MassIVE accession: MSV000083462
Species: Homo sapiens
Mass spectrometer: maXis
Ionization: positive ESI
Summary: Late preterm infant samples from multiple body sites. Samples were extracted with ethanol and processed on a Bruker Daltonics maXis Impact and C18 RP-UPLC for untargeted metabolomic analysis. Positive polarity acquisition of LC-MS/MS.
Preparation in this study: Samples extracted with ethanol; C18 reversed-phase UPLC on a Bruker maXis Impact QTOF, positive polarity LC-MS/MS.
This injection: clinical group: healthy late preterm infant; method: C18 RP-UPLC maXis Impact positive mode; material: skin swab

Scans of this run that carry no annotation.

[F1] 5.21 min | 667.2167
333.1736=5.2 / 335.2153=8.0 /
337.1040=77.1 / 338.1063=15.4 /
351.1837=15.4 / 352.1801=3.6 /
353.0991=100.0 / 353.2290=14.5 /
354.1022=18.2 / 354.2341=2.8 /
355.1085=4.0 / 369.1925=2.7 /
609.2493=2.9 / 622.0294=5.5

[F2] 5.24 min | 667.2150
169.0990=5.7 / 227.1424=11.9 /
287.1649=7.1 / 335.2176=13.2 /
337.1049=100.0 / 338.1049=17.2 /
351.1839=23.3 / 353.0989=100.0 /
353.2295=22.3 / 354.1030=28.2 /
489.2147=8.2 / 549.2299=14.4 /
609.2485=34.0 / 622.0275=7.6

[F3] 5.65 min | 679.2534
335.2195=17.7 / 336.2226=4.4 /
337.1046=53.5 / 338.1050=11.5 /
349.1430=4.6 / 351.1884=5.7 /
365.1350=100.0 / 365.2352=3.9 /
366.1370=12.7 / 367.1511=7.6 /
369.1870=9.9 / 371.2056=3.5 /
383.1706=3.5 / 677.4360=3.1

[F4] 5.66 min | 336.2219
105.0327=15.2 / 109.1014=13.3 /
149.0575=13.7 / 150.0616=15.1 /
195.1026=11.6 / 215.0195=16.5 /
247.0815=10.9 / 277.2168=10.0 /
294.2441=17.4 / 308.2558=10.2 /
334.2087=12.0 / 336.2245=100.0

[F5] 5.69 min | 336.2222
105.0379=22.9 / 107.0860=11.3 /
149.0567=26.4 / 150.0625=13.9 /
195.0969=16.8 / 215.0219=14.3 /
308.2570=17.7 / 336.2211=100.0

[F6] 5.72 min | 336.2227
149.0573=24.9 / 178.9992=15.6 /
229.0748=14.8 / 247.0850=18.2 /
334.2034=13.4 / 336.2243=100.0

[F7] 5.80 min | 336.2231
105.0658=6.9 / 133.0992=8.7 /
135.1162=8.2 / 149.0585=10.5 /
195.1002=16.8 / 215.0228=7.9 /
229.0767=6.8 / 247.0831=10.1 /
251.0790=10.7 / 276.2343=12.7 /
277.2182=8.4 / 294.2433=30.3 /
295.2496=5.8 / 336.2215=100.0

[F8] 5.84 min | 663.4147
229.0746=7.9 / 247.0840=18.2 /
269.1049=5.6 / 285.1013=5.0 /
287.1161=6.4 / 335.2188=6.9 /
351.1852=26.9 / 352.1881=4.9 /
353.1988=7.0 / 369.1946=100.0 /
370.1977=19.9 / 371.2093=12.7 /
387.2056=28.0 / 663.4146=24.3

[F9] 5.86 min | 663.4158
229.0745=9.0 / 247.0849=19.6 /
269.1053=6.2 / 285.1007=6.5 /
287.1151=7.3 / 335.2191=9.2 /
351.1850=27.4 / 353.1995=8.7 /
369.1945=100.0 / 370.1982=22.2 /
371.2090=18.7 / 387.2047=31.1 /
388.2067=6.4 / 663.4151=23.4

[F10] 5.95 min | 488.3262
105.0336=26.3 / 149.0591=34.7 /
215.0226=5.8 / 229.0751=4.1 /
247.0850=8.5 / 263.0928=10.0 /
267.0540=5.7 / 285.0641=8.1 /
334.0959=100.0 / 335.0993=6.1 /
371.0800=9.3 / 389.0904=6.1 /
475.1071=19.0 / 476.1108=4.4

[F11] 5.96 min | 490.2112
105.0336=26.1 / 149.0591=46.9 /
150.0628=4.9 / 197.0118=5.1 /
215.0221=7.6 / 267.0530=5.4 /
285.0639=7.6 / 334.0957=100.0 /
335.0983=9.7 / 345.0649=2.9 /
371.0801=11.4 / 389.0907=7.6 /
475.1069=25.8 / 476.1102=6.5

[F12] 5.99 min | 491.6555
105.0337=29.0 / 149.0593=53.5 /
150.0626=5.2 / 179.0012=3.4 /
197.0121=6.0 / 215.0221=9.3 /
267.0537=6.1 / 285.0640=8.3 /
334.0959=100.0 / 335.0986=12.4 /
371.0802=12.6 / 389.0903=9.1 /
475.1066=29.8 / 476.1098=7.8

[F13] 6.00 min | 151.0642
77.0398=19.7 / 78.0428=2.2 /
95.0495=28.7 / 96.0523=3.2 /
105.0354=100.0 / 106.0385=15.5 /
149.0597=17.9

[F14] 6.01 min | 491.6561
105.0337=31.6 / 149.0592=55.0 /
150.0629=5.2 / 179.0009=3.9 /
197.0112=6.3 / 215.0219=10.1 /
267.0536=6.2 / 285.0640=9.0 /
334.0956=100.0 / 335.0985=11.1 /
371.0797=12.6 / 389.0907=9.1 /
475.1063=29.7 / 476.1096=8.1

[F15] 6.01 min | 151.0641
77.0398=20.2 / 78.0428=2.1 /
95.0494=33.0 / 96.0526=3.3 /
105.0355=100.0 / 106.0387=15.5 /
149.0593=17.6

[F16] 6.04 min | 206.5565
95.0491=20.1 / 105.0329=100.0 /
106.0357=6.7 / 150.9812=11.2 /
160.9903=22.3 / 179.0013=51.8 /
197.0119=94.2

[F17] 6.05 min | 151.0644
77.0396=19.8 / 78.0431=1.8 /
95.0494=29.3 / 96.0523=3.3 /
105.0354=100.0 / 106.0386=16.5 /
149.0592=21.0

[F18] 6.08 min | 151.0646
77.0395=18.3 / 78.0427=2.4 /
95.0493=29.6 / 96.0530=3.1 /
105.0354=100.0 / 106.0383=16.2 /
149.0593=18.2

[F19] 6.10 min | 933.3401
369.1942=1.8 / 373.2258=1.8 /
451.0361=1.7 / 469.0466=7.5 /
470.0494=1.6 / 619.2249=100.0 /
620.2290=34.8 / 621.2271=11.2 /
622.2267=2.7 / 637.2357=10.8 /
638.2390=4.2 / 639.2370=1.4 /
665.3004=1.4 / 669.3317=2.8

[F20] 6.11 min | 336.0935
95.0491=5.3 / 105.0340=99.4 /
106.0367=12.0 / 149.0594=100.0 /
150.0630=23.5 / 151.0661=6.3 /
160.9906=11.5 / 179.0013=31.6 /
197.0115=55.1 / 215.0220=78.2 /
216.0277=6.0 / 233.0324=3.4 /
267.0537=7.8 / 285.0622=11.5

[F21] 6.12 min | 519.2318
105.0341=29.6 / 149.0591=69.0 /
150.0630=6.6 / 215.0222=6.2 /
285.0642=8.8 / 334.0957=100.0 /
335.0984=8.0 / 353.1708=12.9 /
371.0799=14.9 / 389.0890=8.9 /
475.1068=23.7 / 476.1102=8.8 /
493.1169=17.5 / 517.3865=8.8

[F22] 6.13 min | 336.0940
95.0500=4.7 / 105.0337=91.3 /
106.0365=10.8 / 149.0597=100.0 /
150.0627=21.8 / 151.0639=4.5 /
160.9911=12.9 / 179.0022=28.4 /
197.0117=45.9 / 215.0219=72.8 /
216.0254=6.1 / 233.0332=4.2 /
267.0543=5.3 / 285.0638=9.9

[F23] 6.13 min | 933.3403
369.1951=1.4 / 451.0374=1.6 /
469.0464=7.7 / 470.0510=1.5 /
619.2258=100.0 / 620.2278=32.5 /
621.2270=11.9 / 622.2286=2.5 /
623.2233=1.3 / 637.2356=11.2 /
638.2391=3.8 / 639.2389=1.2 /
665.2988=1.5 / 669.3290=1.4

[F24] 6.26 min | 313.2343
95.0495=1.7 / 105.0334=25.3 /
106.0357=1.4 / 107.0845=1.5 /
121.1013=1.4 / 149.0588=100.0 /
150.0632=5.5 / 165.1270=1.4 /
215.0174=1.3 / 249.0641=2.0 /
275.2032=1.4 / 293.2113=32.0 /
294.2140=6.8 / 313.2340=22.3

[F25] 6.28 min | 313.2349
81.0694=1.6 / 95.0498=1.4 /
95.0874=1.9 / 105.0336=32.3 /
105.0699=1.2 / 106.0368=3.1 /
121.0641=1.5 / 149.0591=100.0 /
150.0644=4.6 / 177.1264=1.6 /
275.1982=1.8 / 293.2113=21.7 /
294.2133=4.8 / 313.2361=21.5

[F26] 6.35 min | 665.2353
149.0584=1.4 / 337.1042=71.6 /
338.1060=14.7 / 339.1096=3.6 /
349.1705=1.7 / 351.1203=100.0 /
352.1241=22.6 / 353.1270=3.2 /
367.1802=3.5 / 371.2107=1.5 /
372.2131=1.3 / 385.1890=1.9 /
663.2949=1.6 / 663.4262=5.7

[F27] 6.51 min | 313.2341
105.0337=32.6 / 106.0381=1.3 /
121.1019=1.6 / 149.0592=100.0 /
150.0612=6.8 / 313.2350=18.8

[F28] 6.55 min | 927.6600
317.1782=15.6 / 335.1894=94.8 /
336.1929=20.3 / 353.1999=100.0 /
354.2030=20.4 / 371.2109=16.4 /
595.4034=57.8 / 596.4063=23.5 /
597.4102=5.0 / 613.4138=33.4 /
614.4174=13.1 / 631.4244=34.1 /
632.4277=14.4 / 633.4296=3.8

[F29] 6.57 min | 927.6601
317.1797=15.4 / 335.1892=92.9 /
336.1920=14.4 / 353.1990=100.0 /
354.2031=17.4 / 355.2027=3.5 /
371.2103=16.3 / 595.4037=54.4 /
596.4071=20.6 / 597.4121=3.9 /
613.4142=28.7 / 614.4181=11.9 /
631.4244=31.7 / 632.4294=13.3

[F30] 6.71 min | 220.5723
77.0389=7.0 / 95.0496=18.4 /
105.0345=72.5 / 106.0398=5.2 /
117.0021=4.9 / 150.9843=29.7 /
160.9901=21.0 / 168.9938=14.1 /
179.0032=29.6 / 180.0013=4.9 /
193.0174=6.0 / 197.0114=77.3 /
198.0178=4.9 / 215.0215=100.0
